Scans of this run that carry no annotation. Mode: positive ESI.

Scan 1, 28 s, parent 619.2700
139.0755 100% | 199.1077 86% | 240.0632 47% | 259.0924 43% | 540.0067 41% |
217.1186 36% | 216.1225 29% | 475.2033 29% | 181.0970 25% | 200.0552 20% |
548.2202 18% | 309.1655 16% | 140.0742 15% | 477.9899 15% | 558.0167 14% |
138.0546 12% | 106.0864 11% | 393.9713 11% | 126.0548 10% | 198.1119 10% |
475.9940 9% | 200.1109 9%

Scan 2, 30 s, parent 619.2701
139.0753 100% | 199.1072 82% | 240.0624 49% | 259.0922 45% | 217.1185 33% |
540.0061 31% | 216.1225 29% | 181.0968 29% | 475.2026 27% | 548.2205 19% |
200.0550 19% | 140.0740 15% | 309.1651 13% | 477.9890 11% | 126.0546 10% |
106.0863 10% | 558.0167 10% | 198.1124 9% | 200.1104 9% | 138.0544 9% |
291.1542 8% | 112.0159 7%

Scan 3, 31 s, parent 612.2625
139.0750 100% | 259.0919 81% | 185.0910 76% | 240.0619 60% | 216.1234 43% |
200.0552 39% | 167.0814 32% | 126.0545 20% | 548.2220 19% | 309.1642 19% |
198.1115 10% | 138.0548 10% | 180.1011 10% | 498.1496 9% | 140.0773 9% |
291.1528 9% | 217.1251 8% | 260.0960 8% | 125.0706 8% | 168.0647 8% |
112.0150 7% | 443.1401 7%

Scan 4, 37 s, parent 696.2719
139.0752 100% | 199.1067 81% | 240.0639 56% | 259.0922 56% | 217.1186 55% |
475.2023 48% | 216.1239 39% | 260.0913 36% | 291.1562 35% | 181.0953 29% |
200.1096 28% | 198.1138 21% | 200.0570 17% | 140.0730 17% | 180.1029 17% |
476.2043 16% | 530.2075 15% | 126.0542 15% | 502.7062 12% | 218.1220 12% |
88.0754 10% | 463.1687 10%

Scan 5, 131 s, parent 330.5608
162.0547 100% | 246.0068 28% | 264.0167 25% | 282.0294 19% | 208.0588 19% |
202.0170 16% | 220.0287 14% | 200.0019 12% | 163.0577 10% | 236.0244 10% |
218.0129 8% | 268.1913 7% | 238.0383 6% | 144.0436 5% | 300.0411 5% |
184.0061 5% | 164.0693 4% | 174.0209 4% | 134.0618 4% | 256.0472 4%

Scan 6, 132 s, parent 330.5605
162.0544 100% | 282.0277 22% | 246.0065 21% | 264.0172 19% | 202.0162 14% |
208.0602 14% | 163.0574 10% | 268.1904 10% | 220.0267 10% | 238.0360 7% |
144.0452 6% | 200.0008 6% | 84.0807 5% | 218.0134 5% | 130.0860 4% |
236.0232 4%

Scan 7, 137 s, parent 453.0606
282.0267 100% | 264.0185 92% | 246.0075 91% | 162.0548 45% | 202.0168 26% |
208.0600 22% | 247.0118 17% | 283.0313 16% | 453.0576 15% | 300.0351 15% |
220.0296 14% | 256.0530 14% | 230.0418 13% | 132.1049 12% | 120.0796 12% |
163.0576 10% | 265.0215 10% | 238.0474 9% | 110.0684 9% | 236.0268 8% |
166.0825 8% | 128.0702 7%

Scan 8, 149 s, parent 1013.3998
581.2847 100% | 581.7856 56% | 582.2850 19% | 139.0765 17% | 475.2038 17% |
199.1076 15% | 1004.4051 13% | 217.1201 13% | 216.1237 11% | 240.0661 9% |
259.0898 7% | 331.2173 7% | 530.2159 6% | 476.2192 6% | 582.7852 6% |
204.0869 5% | 233.1474 5% | 788.3004 5% | 180.0958 5% | 291.1565 4%

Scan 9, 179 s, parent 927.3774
903.4922 100% | 199.1068 55% | 904.4928 50% | 139.0746 48% | 216.1235 43% |
475.2033 42% | 217.1202 35% | 259.0915 26% | 204.0882 18% | 291.1577 18% |
240.0639 17% | 502.7071 17% | 198.1121 12% | 905.4932 12% | 498.1462 12% |
200.0545 12% | 476.2076 11% | 924.0161 10% | 603.2556 9% | 181.0955 8% |
530.2058 8% | 745.1824 7%

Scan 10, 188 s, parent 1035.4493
475.2034 100% | 199.1084 94% | 216.1235 81% | 139.0755 78% | 217.1202 51% |
240.0631 44% | 204.0879 42% | 291.1535 33% | 259.0929 31% | 502.7090 25% |
530.2148 18% | 198.1127 17% | 1004.4106 17% | 503.2059 17% | 745.1860 16% |
181.0980 15% | 917.3391 15% | 476.2095 15% | 498.1465 14% | 138.0548 13% |
186.0757 12% | 517.2667 12%

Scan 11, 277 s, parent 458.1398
228.0478 100% | 256.0430 50% | 315.0804 32% | 229.0513 21% | 389.2498 9% |
257.0470 9% | 316.0840 7% | 116.0720 5% | 230.0455 5%

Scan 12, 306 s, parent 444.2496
138.0911 100% | 251.1758 54% | 140.1068 35% | 124.0757 30% | 122.0602 24% |
207.1482 21% | 253.1911 16% | 444.2490 15% | 252.1780 9% | 139.0950 9% |
429.2337 8% | 235.1450 7% | 279.1712 6% | 159.1184 5% | 119.0847 5% |
96.0813 4% | 94.0651 4% | 240.1038 4%

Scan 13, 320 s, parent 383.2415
383.2411 100% | 363.3015 15% | 93.0686 15% | 95.0839 14% | 301.2131 14% |
346.2722 13% | 149.0940 9% | 113.0584 9% | 381.3127 8% | 164.0800 8% |
121.0622 7% | 135.1185 7% | 121.0996 6% | 123.0435 6% | 149.1302 6% |
81.0675 6% | 107.0856 6% | 91.0575 6% | 161.1001 6% | 80.0260 5% |
145.1010 5% | 227.0871 5%

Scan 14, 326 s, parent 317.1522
180.1022 100% | 204.0340 30% | 222.0438 22% | 206.0485 21% | 240.0547 18% |
224.0608 15% | 138.0912 12% | 181.1034 11% | 121.0872 6% | 124.0760 6% |
120.0818 6% | 242.0684 5% | 134.0951 4%

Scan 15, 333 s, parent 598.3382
162.0549 100% | 208.0601 46% | 190.0497 40% | 163.0586 10% | 209.0634 6% |
355.2635 5% | 146.0600 5% | 191.0526 4%

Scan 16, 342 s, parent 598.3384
162.0548 100% | 208.0600 51% | 190.0495 39% | 163.0576 11% | 209.0639 7% |
191.0536 4%

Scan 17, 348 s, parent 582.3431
146.0599 100% | 192.0651 59% | 174.0546 53% | 147.0629 12% | 193.0689 7% |
175.0584 7% | 355.2621 6%

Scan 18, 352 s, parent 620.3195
230.0423 100% | 620.3207 80% | 540.0069 51% | 413.2660 29% | 477.9894 18% |
558.0179 17% | 231.0454 12% | 393.9711 11% | 475.9951 10% | 455.9881 10% |
414.2693 8% | 541.0090 7% | 415.9737 6% | 413.9774 6% | 351.9598 6% |
331.9535 5% | 289.9454 4%

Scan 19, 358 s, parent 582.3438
146.0598 100% | 174.0552 50% | 192.0651 49% | 162.0546 26% | 208.0589 11% |
147.0630 11% | 190.0498 10% | 355.2615 8% | 175.0574 7% | 193.0687 6%

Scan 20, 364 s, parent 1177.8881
357.2794 100% | 358.2824 34% | 375.2893 24% | 785.5934 19% | 786.5967 10% |
339.2685 8% | 376.2930 6% | 359.2855 4%

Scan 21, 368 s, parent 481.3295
481.3273 100% | 306.2791 67% | 307.2825 22% | 149.0952 8% | 397.2747 7% |
437.2632 6% | 313.2153 4% | 341.2104 3% | 109.1009 3% | 191.1060 3%

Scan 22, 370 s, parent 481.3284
481.3291 100% | 306.2784 59% | 307.2806 25% | 149.0961 17% | 397.2746 13% |
479.2753 8% | 123.0408 6% | 191.1071 5% | 423.1850 4% | 341.2135 4% |
478.2515 4% | 189.1270 4% | 181.0824 4% | 237.1117 4% | 109.1005 3% |
299.2587 3% | 197.0759 3% | 313.2085 3% | 125.0213 3% | 81.0697 3% |
161.1345 3% | 193.0853 3%

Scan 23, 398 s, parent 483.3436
483.3434 100% | 481.3283 12% | 339.2898 6% | 313.2741 5% | 340.2893 2% |
480.2724 2% | 397.2709 2% | 463.2779 1% | 209.0785 1% | 308.2944 1% |
331.2186 1% | 177.0888 1% | 179.1056 1% | 123.0406 1% | 155.0070 1% |
314.2737 1% | 121.1024 1% | 333.2318 1% | 465.3279 1% | 123.1172 1% |
325.1622 1% | 279.1568 1%

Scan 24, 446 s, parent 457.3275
457.3272 100% | 165.0900 22% | 123.0421 11% | 197.0803 10% | 181.0827 9% |
137.0598 8% | 237.1102 7% | 193.0815 7% | 121.1002 7% | 135.1157 7% |
145.0986 6% | 191.1049 6% | 455.0875 6% | 455.2246 6% | 267.1180 6% |
93.0727 5% | 121.0628 5% | 203.1048 5% | 205.1210 5% | 167.0679 5% |
153.0892 5% | 81.0683 5%

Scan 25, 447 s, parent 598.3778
598.3776 100% | 123.0405 5% | 569.3795 3% | 569.8799 3% | 595.2910 3% |
181.0832 2% | 457.3286 2% | 596.2998 2% | 411.2797 2% | 123.0798 2% |
570.3775 2% | 458.3378 1% | 163.0716 1% | 237.1121 1% | 137.0564 1% |
137.1049 1% | 527.2729 1% | 333.2355 1% | 291.2260 1% | 121.0616 1% |
159.1158 1% | 323.1443 1%

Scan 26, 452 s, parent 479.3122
479.3112 100% | 327.1912 11% | 123.0407 7% | 187.0361 7% | 395.2547 7% |
193.0810 6% | 396.2570 5% | 137.0575 4% | 219.1336 4% | 121.1035 4% |
165.0883 4% | 461.3065 4% | 328.1910 3% | 477.2511 3% | 477.3563 3% |
235.0976 3% | 277.1414 3% | 188.0381 3% | 315.2246 3% | 377.1919 2% |
181.0818 2% | 255.1221 2%

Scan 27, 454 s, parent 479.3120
479.3143 100% | 123.0416 8% | 187.0348 7% | 165.0876 6% | 395.2481 6% |
137.0550 6% | 477.2395 5% | 209.0782 5% | 477.3193 5% | 477.3516 5% |
251.1238 4% | 237.1454 4% | 140.0685 4% | 418.3062 4% | 191.1110 4% |
271.0999 4% | 107.0875 3% | 177.0874 3% | 178.1219 3% | 187.1442 3% |
203.1030 3% | 413.3342 3%

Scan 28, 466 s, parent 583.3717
583.3721 100% | 554.3703 7% | 558.0167 5% | 554.8677 5% | 223.0921 5% |
197.0775 4% | 123.0403 3% | 137.0573 3% | 253.1050 3% | 181.0837 3% |
140.0646 3% | 555.3789 3% | 389.2199 3% | 209.0765 2% | 237.1086 2% |
183.0643 2% | 267.1148 2% | 325.1581 2% | 165.0914 2% | 203.1006 2% |
207.0993 2% | 323.1472 2%

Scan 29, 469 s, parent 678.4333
678.4322 100% | 184.0722 3% | 675.4529 1% | 649.9318 1% | 181.0814 1% |
200.9481 1% | 157.1217 1% | 649.4240 1% | 209.0767 1% | 108.0870 1% |
137.0567 1% | 115.0725 1% | 311.1513 1% | 637.3674 1% | 323.1484 1% |
123.0422 1% | 255.1417 1% | 349.1969 1% | 676.4440 1% | 223.0917 1% |
664.6342 1% | 351.1746 1%

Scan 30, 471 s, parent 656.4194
656.4190 100% | 627.4247 3% | 282.2766 3% | 638.6067 3% | 627.9208 1% |
209.0775 1% | 639.6085 1% | 195.1003 1% | 193.0835 1% | 117.0913 1% |
300.2887 1% | 653.4374 1% | 197.0766 1% | 123.0409 1% | 596.0483 1% |
628.4211 1% | 596.3881 1% | 175.1285 1% | 295.1537 1% | 165.0499 1% |
181.0842 1% | 237.1085 1%

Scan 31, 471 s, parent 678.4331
678.4316 100% | 649.4322 4% | 676.4459 3% | 184.0718 2% | 221.1156 2% |
645.3912 2% | 649.9333 2% | 123.0407 2% | 675.4559 2% | 295.1476 1% |
233.1749 1% | 137.0581 1% | 271.1111 1% | 371.2391 1% | 197.0772 1% |
193.0839 1% | 675.4172 1% | 251.0868 1% | 223.0916 1% | 209.0765 1% |
336.9306 1% | 645.9030 1%

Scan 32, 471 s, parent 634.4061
634.4056 100% | 631.4551 3% | 605.3994 2% | 181.0835 2% | 353.2251 2% |
632.4678 2% | 197.0781 1% | 605.9075 1% | 433.2351 1% | 354.2342 1% |
255.1165 1% | 117.0904 1% | 335.2184 1% | 325.1649 1% | 285.1306 1% |
195.0959 1% | 632.3925 1% | 87.0458 1% | 251.1265 1% | 237.1077 1% |
137.0564 1% | 317.1589 1%

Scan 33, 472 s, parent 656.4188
656.4183 100% | 638.6032 3% | 282.2784 3% | 627.4111 3% | 627.9156 3% |
264.2662 2% | 209.0739 2% | 300.2868 2% | 197.0769 2% | 123.0437 1% |
295.1490 1% | 653.3923 1% | 255.1198 1% | 123.0771 1% | 181.0800 1% |
137.0577 1% | 235.1288 1% | 237.1070 1% | 109.1032 1% | 211.0903 1% |
653.3168 1% | 639.6068 1%

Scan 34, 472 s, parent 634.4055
634.4061 100% | 605.4063 4% | 605.9016 2% | 123.0410 2% | 631.4408 2% |
181.0834 1% | 197.0773 1% | 199.0191 1% | 631.4031 1% | 632.4528 1% |
117.0903 1% | 329.1528 1% | 279.1499 1% | 265.0988 1% | 317.1505 1% |
226.9501 1% | 374.0968 1% | 632.3362 1% | 137.0528 1% | 606.3973 1% |
155.0689 1% | 195.0980 1%

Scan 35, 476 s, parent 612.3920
612.3928 100% | 123.0406 5% | 181.0810 4% | 583.8904 4% | 583.3878 3% |
193.0805 3% | 195.0980 2% | 179.0677 2% | 197.0728 2% | 329.1601 2% |
137.0570 2% | 349.2084 2% | 223.0927 2% | 271.1120 2% | 309.1629 2% |
177.0857 2% | 237.1131 2% | 255.1142 2% | 353.1993 1% | 610.4103 1% |
295.1464 1% | 311.1438 1%

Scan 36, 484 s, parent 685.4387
685.4390 100% | 137.0560 3% | 197.0760 3% | 683.4464 3% | 123.0404 3% |
237.1107 2% | 282.2771 2% | 264.2676 2% | 656.9413 2% | 267.1174 2% |
361.1842 2% | 181.0804 1% | 255.1247 1% | 193.0832 1% | 665.6180 1% |
471.3775 1% | 385.1791 1% | 175.1333 1% | 251.1229 1% | 209.0742 1% |
179.0672 1% | 656.4354 1%

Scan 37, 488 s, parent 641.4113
641.4128 100% | 612.4088 7% | 612.9119 3% | 613.4149 3% | 137.0580 2% |
123.0416 2% | 195.0965 1% | 209.0749 1% | 211.0904 1% | 447.2530 1% |
639.4429 1% | 181.0835 1% | 389.2106 1% | 137.0930 1% | 285.1276 1% |
337.1554 1% | 221.1181 1% | 255.1108 1% | 385.1885 1% | 603.3988 1% |
175.1323 1% | 109.0991 1%

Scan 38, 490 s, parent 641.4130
641.4131 100% | 612.4085 6% | 612.9119 5% | 123.0406 3% | 613.4171 3% |
251.1224 2% | 329.1562 2% | 197.0772 1% | 638.3889 1% | 223.0911 1% |
613.9161 1% | 137.0575 1% | 311.1422 1% | 209.0785 1% | 389.2098 1% |
639.3451 1% | 323.1438 1% | 389.2553 1% | 121.1001 1% | 297.1250 1% |
586.0507 1% | 163.0699 1%

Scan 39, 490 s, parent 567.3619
567.3604 100% | 123.0406 15% | 197.0773 7% | 226.9512 5% | 300.2897 5% |
565.3365 5% | 169.0447 4% | 181.0839 4% | 121.0609 4% | 209.0756 4% |
193.0790 4% | 565.4530 4% | 564.6789 4% | 237.1096 4% | 179.1031 3% |
282.2751 3% | 321.2414 3% | 251.1228 3% | 565.2970 3% | 313.1152 3% |
137.0550 2% | 479.2611 2%

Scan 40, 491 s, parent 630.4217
627.4597 100% | 329.1610 100% | 123.0419 93% | 389.2172 88% | 505.2979 84% |
447.2532 84% | 628.3954 84% | 627.3837 74% | 628.4586 72% | 195.0969 63% |
621.4029 60% | 226.9515 58% | 630.4263 53% | 323.1457 52% | 221.1128 52% |
313.1591 50% | 179.0634 49% | 628.0503 48% | 223.0927 48% | 503.2800 44% |
117.0557 44% | 197.0790 42%

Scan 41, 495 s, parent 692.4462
692.4460 100% | 663.4446 3% | 663.9412 1% | 197.0755 1% | 226.9499 1% |
99.0821 1% | 433.2453 1% | 664.4402 1% | 689.7674 1% | 137.0567 1% |
117.0893 1% | 211.0920 1% | 689.4479 1% | 255.1172 1% | 317.1534 1% |
689.4909 1% | 123.0421 1% | 158.9626 1% | 181.0828 1% | 137.1059 1%

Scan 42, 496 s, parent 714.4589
714.4601 100% | 685.4501 3% | 685.9633 3% | 123.0421 2% | 237.1077 2% |
197.0752 2% | 251.1221 2% | 295.1516 1% | 181.0810 1% | 681.4305 1% |
686.4659 1% | 711.4277 1% | 712.4955 1% | 209.0770 1% | 351.2014 1% |
125.0947 1% | 711.3594 1% | 659.4208 1% | 99.0792 1% | 313.1615 1% |
137.0565 1% | 253.1373 1%

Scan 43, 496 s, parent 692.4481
692.4456 100% | 663.4480 3% | 663.9460 2% | 689.4285 1% | 375.1995 1% |
197.0762 1% | 123.0396 1% | 117.0901 1% | 181.0795 1% | 226.9514 1% |
255.1175 1% | 690.4940 1% | 195.0989 1% | 193.0787 1% | 237.1082 1%

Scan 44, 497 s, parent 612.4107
612.4096 100% | 209.0760 4% | 237.1071 4% | 587.0389 4% | 197.0776 3% |
123.0413 3% | 200.9520 3% | 223.0926 3% | 253.1411 3% | 586.7084 3% |
211.0934 2% | 133.0842 2% | 137.0559 2% | 195.0997 2% | 587.3806 2% |
279.1149 2% | 609.3140 2% | 184.0718 2% | 179.0676 2% | 265.1397 2% |
447.2860 2% | 329.1528 2%

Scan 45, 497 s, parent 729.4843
729.4840 100% | 306.2754 9% | 123.0413 3% | 197.0780 3% | 137.0551 3% |
708.7860 3% | 115.0750 2% | 209.0791 2% | 726.4513 2% | 329.1539 2% |
255.1183 2% | 725.9481 2% | 692.9514 2% | 311.1444 2% | 237.1086 2% |
123.0760 2% | 727.3511 2% | 117.0897 2% | 611.4663 1% | 694.4401 1% |
235.1253 1% | 184.8900 1%

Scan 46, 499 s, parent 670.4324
670.4333 100% | 641.4277 6% | 123.0421 4% | 181.0820 4% | 641.9353 3% |
237.1063 3% | 197.0784 2% | 209.0780 2% | 193.0828 2% | 137.0564 2% |
271.1122 2% | 295.1498 2% | 642.4356 2% | 267.1197 2% | 309.1639 2% |
667.3796 2% | 179.0669 1% | 211.0911 1% | 291.1512 1% | 311.1445 1% |
175.1318 1% | 207.0960 1%

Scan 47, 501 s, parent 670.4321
670.4324 100% | 641.4302 5% | 641.9340 4% | 123.0401 3% | 181.0805 2% |
325.1608 2% | 137.0556 2% | 237.1074 2% | 209.0758 1% | 179.0666 1% |
642.4338 1% | 193.0809 1% | 195.0977 1% | 295.1503 1% | 267.1167 1% |
650.0829 1% | 329.1601 1% | 311.1457 1% | 197.0785 1% | 179.1032 1% |
610.0687 1% | 165.0509 1%

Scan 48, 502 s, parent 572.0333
572.0314 100% | 123.0407 6% | 569.3079 4% | 197.0761 4% | 137.0548 4% |
181.0795 3% | 255.1198 3% | 193.0822 3% | 267.1193 3% | 295.1520 3% |
309.1661 3% | 237.1065 3% | 311.1445 2% | 209.0758 2% | 239.0876 2% |
121.0608 2% | 265.1367 2% | 569.5295 2% | 177.0893 2% | 195.0972 2% |
251.1221 2% | 567.3381 2%

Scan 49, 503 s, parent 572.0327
572.0315 100% | 123.0388 10% | 295.1454 4% | 181.0824 4% | 209.0783 4% |
325.1558 4% | 311.1467 3% | 569.3463 3% | 253.1001 3% | 283.1133 3% |
97.1016 3% | 197.0792 3% | 255.1148 3% | 177.0868 3% | 253.1370 3% |
351.1731 2% | 137.0552 2% | 179.0660 2% | 295.1139 2% | 211.0938 2% |
569.5266 2% | 137.1054 2%

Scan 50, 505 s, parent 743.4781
743.4781 100% | 714.4710 2% | 714.9871 1% | 137.0575 1% | 117.0895 1% |
115.0730 1% | 197.0780 1% | 123.0413 1% | 195.0957 1% | 329.1585 1% |
87.0443 1% | 477.2645 1% | 179.1006 1% | 237.1073 1% | 253.1025 1% |
253.1426 1%

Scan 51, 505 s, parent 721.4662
721.4656 100% | 184.0714 4% | 692.9572 1% | 123.0398 1% | 193.0796 1% |
181.0815 1% | 311.1448 1% | 195.0974 1% | 137.0556 1% | 209.0747 1% |
117.0904 1% | 718.4349 1% | 719.3636 1% | 253.1026 1% | 329.1556 1% |
692.4679 1% | 718.1066 1% | 719.4858 1% | 718.7833 1% | 293.1288 1% |
415.1896 1% | 345.1489 1%

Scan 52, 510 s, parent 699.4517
699.4502 100% | 670.4503 3% | 670.9501 2% | 123.0405 2% | 671.4560 1% |
197.0765 1% | 697.4081 1% | 237.1049 1% | 181.0829 1% | 226.9486 1% |
177.1131 1% | 389.2127 1% | 175.1297 1% | 251.1222 1% | 211.0915 1% |
327.2223 1% | 255.1188 1% | 195.0973 1% | 341.1537 1% | 177.0860 1% |
209.0742 1% | 117.0893 1%

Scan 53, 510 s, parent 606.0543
606.0521 100% | 200.9492 6% | 603.3593 5% | 184.0703 4% | 123.0394 4% |
137.0546 4% | 603.6988 4% | 327.2245 3% | 197.0773 3% | 604.3734 2% |
165.0489 2% | 603.4585 2% | 211.0926 2% | 104.1039 2% | 223.0936 2% |
255.1172 1% | 307.1453 1% | 263.1213 1% | 207.0980 1% | 209.0775 1% |
329.1512 1% | 265.1029 1%

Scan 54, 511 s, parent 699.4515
699.4504 100% | 670.9439 2% | 670.4478 2% | 123.0395 2% | 671.4523 1% |
181.0840 1% | 117.0913 1% | 237.1076 1% | 195.0959 1% | 197.0785 1% |
251.1197 1% | 385.1808 1% | 279.1176 1% | 477.2970 1% | 269.1312 1% |
184.0703 1% | 661.4424 1% | 137.0532 1% | 331.2100 1% | 697.4224 1% |
121.0597 1% | 447.2537 1%

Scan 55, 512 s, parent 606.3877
606.3870 100% | 184.0715 6% | 200.9486 5% | 137.0567 3% | 123.0379 2% |
604.3978 2% | 195.0958 2% | 211.0937 2% | 223.0910 2% | 603.4377 2% |
603.3538 2% | 226.9493 2% | 327.2191 2% | 221.1132 2% | 603.3923 1% |
447.2906 1% | 331.2051 1% | 221.0774 1% | 177.0871 1% | 603.6967 1% |
337.1577 1% | 184.8855 1%

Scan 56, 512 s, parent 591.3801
591.3770 100% | 589.0230 5% | 123.0400 3% | 588.6866 3% | 252.8767 3% |
589.4386 3% | 589.3576 3% | 197.0739 3% | 193.0793 3% | 137.0572 3% |
235.1258 2% | 589.6968 2% | 331.2112 2% | 209.0720 2% | 184.8861 2% |
269.1335 2% | 505.3278 1% | 163.0760 1% | 138.0640 1% | 195.1022 1% |
447.2851 1% | 223.0873 1%

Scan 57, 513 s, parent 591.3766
591.3765 100% | 123.0410 3% | 589.0179 2% | 137.0539 2% | 589.2697 2% |
589.3496 2% | 389.2507 2% | 264.2635 2% | 184.8841 2% | 197.0767 2% |
255.1168 2% | 393.2056 1% | 331.1994 1% | 588.6901 1% | 252.8730 1% |
589.3972 1% | 269.1348 1% | 181.0815 1% | 461.3551 1% | 133.0857 1% |
195.0941 1% | 313.1891 1%

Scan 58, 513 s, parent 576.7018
576.7004 100% | 117.0893 4% | 573.4028 3% | 574.3483 3% | 123.0409 3% |
181.0812 3% | 574.0174 3% | 177.0860 3% | 197.0729 2% | 349.1542 2% |
255.1207 2% | 574.6823 2% | 407.2283 2% | 331.2032 2% | 197.1125 2% |
184.8868 2% | 269.1299 2% | 573.4580 1% | 193.0783 1% | 251.0846 1% |
293.1718 1% | 291.1567 1%

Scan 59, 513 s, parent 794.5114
794.5097 100% | 791.8301 4% | 791.4967 4% | 792.4999 3% | 792.1701 3% |
197.0746 1% | 123.0401 1% | 175.1311 1% | 765.5049 1% | 235.0920 1% |
181.0814 1% | 792.8483 1% | 766.0016 1% | 117.0887 1% | 761.4837 1% |
87.0438 1%

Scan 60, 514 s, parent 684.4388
684.4341 100% | 137.0562 7% | 123.0396 6% | 664.6182 6% | 282.2760 5% |
237.1064 4% | 624.7311 3% | 211.0929 3% | 181.0800 3% | 389.2447 3% |
665.6237 3% | 255.1148 3% | 117.0849 3% | 681.7460 3% | 353.1511 3% |
197.0762 3% | 681.4134 3% | 221.1129 3% | 121.0609 2% | 403.1950 2% |
179.0642 2% | 193.0795 2%

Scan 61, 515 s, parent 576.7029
576.7010 100% | 123.0391 5% | 181.0800 4% | 197.0759 3% | 573.4023 3% |
297.1271 2% | 235.1283 2% | 255.1177 2% | 195.0994 2% | 269.1395 2% |
307.1514 2% | 237.1101 2% | 137.0560 1% | 211.0924 1% | 574.3309 1% |
311.1378 1% | 153.0452 1% | 164.0736 1% | 389.2470 1% | 99.0790 1% |
184.8854 1% | 333.2710 1%

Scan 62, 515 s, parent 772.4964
772.4954 100% | 743.4958 1% | 195.0965 1% | 226.9477 1% | 237.1047 1% |
181.0815 1% | 744.0027 1% | 419.2079 1%

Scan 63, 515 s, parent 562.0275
562.0242 100% | 559.4264 4% | 559.3841 4% | 123.0399 3% | 197.0742 3% |
559.1208 2% | 560.4269 2% | 195.0961 2% | 235.1284 2% | 193.0773 2% |
123.0811 2% | 295.1454 2% | 447.2942 2% | 291.1878 2% | 560.3062 2% |
209.0754 2% | 223.0950 2% | 181.0812 2% | 293.1716 2% | 559.5099 2% |
271.1109 1% | 560.2568 1%

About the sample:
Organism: Mus musculus
Instrument: maXis
Preparation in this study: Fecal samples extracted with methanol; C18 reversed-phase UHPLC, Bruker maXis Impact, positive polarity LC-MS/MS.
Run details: material: feces; method: C18 RP-UHPLC, positive mode, maXis Impact; extract: methanol
Title: SEED Mouse Fecal
